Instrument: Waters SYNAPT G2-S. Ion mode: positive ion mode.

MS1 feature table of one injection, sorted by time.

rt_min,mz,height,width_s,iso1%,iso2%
12.81,421.3180,5.2e2,37,-,-
12.81,226.1595,4.9e2,29,-,-
12.81,311.1687,4.7e2,29,-,-
12.81,836.7682,3.8e2,17,-,-
12.89,848.6673,1.7e3,41,56,-
12.89,150.1032,1.3e3,124,-,-
12.89,649.4439,1.2e3,49,-,-
12.89,618.4265,1.0e3,87,-,-
12.89,125.0912,9.9e2,95,-,-
12.89,703.5486,9.0e2,107,-,-
12.89,658.4954,7.9e2,46,-,-
12.89,656.5829,7.2e2,20,-,-
12.89,572.2904,6.1e2,112,-,-
12.89,619.5236,5.8e2,70,-,-
12.89,621.4506,4.6e2,46,-,-
12.89,428.3733,4.4e2,58,-,-
12.95,631.4905,2.1e3,53,-,-
12.95,751.5704,1.5e3,29,-,-
12.95,138.1031,1.4e3,186,-,-
12.95,829.6654,1.0e3,54,-,-
12.95,659.5369,9.4e2,58,-,-
12.95,785.5703,8.4e2,70,-,-
12.95,164.1188,7.9e2,174,-,-
12.95,734.5408,7.8e2,63,-,-
12.95,743.5245,7.2e2,41,-,-
12.95,712.6084,7.0e2,66,-,-
12.95,757.5429,6.1e2,41,-,-
12.95,180.1138,6.1e2,104,-,-
12.95,192.1141,5.5e2,25,-,-
12.95,619.4628,5.4e2,58,-,-
12.95,743.5860,5.3e2,41,-,-
12.95,810.7521,4.5e2,25,-,-
13.03,633.5008,1.7e3,37,-,-
13.03,591.4961,1.3e3,41,-,-
13.03,813.6333,1.2e3,36,-,-
13.03,659.5220,1.1e3,70,60,-
13.03,601.5167,8.2e2,33,-,-
13.03,574.3071,7.1e2,104,-,-
13.03,237.1702,6.9e2,37,-,-
13.03,811.5887,6.0e2,20,-,-
13.03,431.3876,5.9e2,37,-,-
13.03,769.5936,5.6e2,63,-,-
13.03,672.4897,5.5e2,24,-,-
13.03,825.5721,5.1e2,37,-,-
13.03,413.3240,4.4e2,24,-,-
13.09,179.0643,2.0e3,212,-,-
13.09,675.4905,1.3e3,29,-,-
13.09,657.4860,9.8e2,37,-,-
13.09,176.1189,9.3e2,58,-,-
13.09,810.7090,7.8e2,22,-,-
13.09,151.0872,7.1e2,82,-,-
13.09,659.4849,6.0e2,45,-,-
13.09,765.6589,5.7e2,33,-,-
13.18,639.4956,1.3e3,53,47,-
13.18,674.4865,1.2e3,50,-,-
13.18,610.1847,1.1e3,49,62,-
13.18,747.5476,9.3e2,50,-,-
13.18,629.4549,7.3e2,34,-,-
13.24,675.5045,2.4e3,58,38,-
13.24,165.1140,2.4e3,29,-,-
13.24,649.4779,1.7e3,54,-,-
13.24,843.6805,1.1e3,83,-,-
13.24,841.6707,1.0e3,46,-,-
13.24,707.4862,9.5e2,136,-,-
13.24,149.0825,8.6e2,124,-,-
13.24,237.1493,8.3e2,162,-,-
13.24,780.6147,7.1e2,36,-,-
13.24,217.1457,6.5e2,58,-,-
13.24,698.5947,6.4e2,50,-,-
13.30,150.1282,2.2e3,12,-,-
13.30,163.0983,1.8e3,95,-,-
13.30,177.1139,1.6e3,38,-,-
13.30,691.4953,1.6e3,21,49,-
13.30,162.1284,1.6e3,17,-,-
13.30,164.1278,1.5e3,16,-,-
13.30,657.5083,1.5e3,37,-,-
13.30,339.1588,1.1e3,17,-,-
13.30,149.1078,1.1e3,25,-,-
13.30,357.2392,9.9e2,21,-,-
13.30,176.1436,9.3e2,17,-,-
13.30,182.1909,8.2e2,75,-,-
13.30,203.1294,7.8e2,124,-,-
13.30,166.1093,6.4e2,124,-,-
13.30,113.0716,5.8e2,25,-,-
13.30,154.0982,5.4e2,25,-,-
13.30,360.9778,4.8e2,29,-,-
13.38,120.0810,2.5e3,12,-,-
13.38,174.9389,2.5e3,24,-,-
13.38,163.1236,2.2e3,12,-,-
13.38,159.0920,2.0e3,16,-,-
13.38,362.9259,1.9e3,16,-,-
13.38,202.1343,1.8e3,12,-,-
13.38,177.1390,1.4e3,16,-,-
13.38,514.8742,1.4e3,12,-,-
13.38,175.0989,1.3e3,21,-,-
13.38,136.0620,1.2e3,21,-,-
13.38,172.1119,1.1e3,21,-,-
13.38,190.0983,8.7e2,24,-,-
13.52,714.8703,2.2e3,20,73,-
13.52,101.9649,1.9e3,13,-,-
13.52,715.0306,1.8e3,13,89,-
13.52,145.9545,1.8e3,13,-,-
13.52,133.9744,1.8e3,13,-,-
13.52,245.8795,1.7e3,17,-,-
13.52,245.8660,1.6e3,20,-,-
13.52,104.9543,1.4e3,22,-,-
13.52,240.8863,1.4e3,25,-,-
13.52,163.9910,1.4e3,13,-,-
13.52,140.9867,7.4e2,25,-,-
13.58,115.9795,2.1e3,29,-,-
13.58,132.0034,1.4e3,12,-,-
13.58,100.9321,1.2e3,17,-,-
13.58,239.8891,9.0e2,20,-,-
13.58,214.8892,8.1e2,29,-,-
13.66,350.9660,1.2e3,20,-,-
13.66,352.9674,1.0e3,24,-,-
13.66,291.8664,9.0e2,29,-,-
13.66,154.9906,8.6e2,28,-,-
13.66,145.0357,7.0e2,33,-,-
13.72,293.9675,1.8e3,20,-,-
13.72,135.9270,1.5e3,16,-,-
13.72,277.8671,7.2e2,17,-,-
13.72,263.8880,6.0e2,32,-,-
13.92,179.9902,6.4e2,35,-,-
13.92,209.9821,3.7e2,25,-,-
13.92,177.9581,3.7e2,44,-,-
13.92,156.0404,2.4e2,21,-,-
14.00,126.9721,1.3e3,80,-,-
14.00,138.9892,6.1e2,49,-,-
14.00,189.9366,5.6e2,43,-,-
14.00,175.9209,4.1e2,32,-,-
14.06,257.8539,4.9e2,28,-,-
14.06,258.8609,4.6e2,45,-,-
14.06,105.9635,2.4e2,28,-,-
14.13,239.9567,4.8e2,23,-,-
14.13,291.8631,3.9e2,20,-,-
14.13,278.8349,2.5e2,36,-,-
14.13,389.8142,2.1e2,33,-,-
14.13,107.9636,2.0e2,25,-,-
14.19,275.8889,3.1e2,32,-,-
14.19,185.9260,3.0e2,41,-,-
14.19,197.9280,2.9e2,28,-,-
14.19,215.8909,2.8e2,28,-,-
14.19,360.9758,2.6e2,48,-,-
14.19,219.8979,2.0e2,33,-,-
14.25,175.9195,6.6e2,48,-,-
14.25,223.9085,4.3e2,36,-,-
14.25,216.9404,3.7e2,28,-,-
14.25,177.1282,3.4e2,44,-,-
14.33,197.9212,2.5e2,28,-,-
14.33,380.2251,2.0e2,28,-,-
14.33,170.9274,1.4e2,31,-,-
14.39,153.9116,2.1e2,31,-,-
14.39,344.7968,1.9e2,28,-,-
14.39,184.9255,1.7e2,28,-,-
14.47,250.9016,7.3e2,25,-,-
14.47,307.8621,4.2e2,48,-,-
14.47,262.8605,3.7e2,36,-,-
14.47,267.9023,3.4e2,28,-,-
14.47,336.8291,2.1e2,25,-,-
14.47,412.7997,2.0e2,33,-,-
14.52,197.9115,2.3e2,44,-,-
14.60,201.9555,2.8e2,43,-,-
14.66,216.9431,3.5e2,25,-,-
14.72,194.0059,2.2e2,48,-,-
